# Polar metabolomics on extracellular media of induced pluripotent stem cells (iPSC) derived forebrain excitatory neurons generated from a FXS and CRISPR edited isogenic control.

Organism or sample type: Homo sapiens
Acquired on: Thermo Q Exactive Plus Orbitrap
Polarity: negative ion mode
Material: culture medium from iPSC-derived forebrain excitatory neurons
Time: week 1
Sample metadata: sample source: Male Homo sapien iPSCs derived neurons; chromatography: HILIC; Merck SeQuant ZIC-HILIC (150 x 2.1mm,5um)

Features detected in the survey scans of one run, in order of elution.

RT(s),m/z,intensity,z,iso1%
721,144.019,4.3e4,-,-
721,172.070,4.2e4,-,-
721,151.039,4.2e4,-,-
721,189.041,3.7e4,-,-
721,100.003,3.6e4,-,-
721,220.084,3.4e4,-,-
721,190.062,3.4e4,-,-
721,197.082,3.3e4,-,-
721,149.054,3.2e4,-,-
722,242.873,1.6e5,-,-
722,74.992,1.6e5,-,-
722,156.894,4.8e4,-,-
722,164.895,3.3e4,-,-
724,176.941,4.1e4,-,-
725,134.046,2.7e5,-,-
725,77.968,3.6e4,-,-
725,132.983,3.4e4,-,-
726,153.030,3.6e4,-,-
726,220.084,3.4e4,-,-
726,104.024,3.3e4,-,-
728,87.044,2.3e5,-,-
731,228.932,7.8e4,-,-
731,176.045,3.3e4,-,-
734,140.965,6.0e4,-,-
735,192.919,3.8e4,-,-
735,119.035,3.5e4,-,-
735,254.926,3.1e4,-,-
737,134.046,2.8e5,-,-
737,180.957,1.1e5,-,-
737,244.120,3.2e4,-,-
738,177.077,2.6e5,-,-
738,184.062,2.2e5,-,-
738,116.024,2.1e5,-,-
738,190.073,2.0e5,-,-
738,117.020,1.7e5,-,-
738,213.089,1.6e5,-,-
738,185.083,1.6e5,-,-
738,183.067,1.5e5,-,-
738,196.062,1.3e5,-,-
738,156.056,1.3e5,-,-
738,178.061,1.2e5,-,-
738,142.040,1.1e5,-,-
738,199.062,1.1e5,-,-
738,158.071,1.1e5,-,-
738,169.051,1.0e5,-,-
738,239.105,9.4e4,-,-
738,172.051,9.2e4,-,-
738,240.089,8.9e4,-,-
738,182.047,8.3e4,-,-
738,170.046,8.2e4,-,-
738,115.029,8.0e4,-,-
738,185.046,8.0e4,-,-
738,203.057,7.8e4,-,-
738,149.035,7.7e4,-,-
738,229.084,7.7e4,-,-
738,143.035,7.7e4,-,-
738,267.100,7.2e4,-,-
738,222.915,6.9e4,-,-
738,144.019,6.9e4,-,-
738,242.105,6.7e4,-,-
738,172.070,6.7e4,-,-
738,149.054,6.5e4,-,-
738,187.073,6.4e4,-,-
738,189.041,6.4e4,-,-
738,224.094,6.1e4,-,-
738,223.073,6.0e4,-,-
738,104.024,6.0e4,-,-
738,207.088,5.7e4,-,-
738,201.089,5.7e4,-,-
738,258.100,5.6e4,-,-
738,215.093,5.6e4,-,-
738,174.041,5.5e4,-,-
738,252.100,5.5e4,-,-
738,220.084,5.4e4,-,-
738,257.116,5.4e4,-,-
738,227.069,5.2e4,-,-
738,197.058,5.2e4,-,-
738,234.100,5.1e4,-,-
738,123.030,4.9e4,-,-
738,264.100,4.9e4,-,-
738,197.083,4.9e4,-,-
738,93.045,4.6e4,-,-
738,238.085,4.6e4,-,-
738,168.041,4.6e4,-,-
738,282.111,4.5e4,-,-
738,192.077,4.5e4,-,-
738,215.068,4.4e4,-,-
738,271.095,4.4e4,-,-
738,97.003,4.3e4,-,-
738,294.111,4.3e4,-,-
738,231.100,4.3e4,-,-
738,178.073,4.2e4,-,-
738,141.020,4.0e4,-,-
738,160.070,4.0e4,-,-
738,121.059,4.0e4,-,-
738,214.109,4.0e4,-,-
738,126.030,3.9e4,-,-
738,176.065,3.8e4,-,-
738,187.098,3.8e4,-,-
738,215.057,3.8e4,-,-
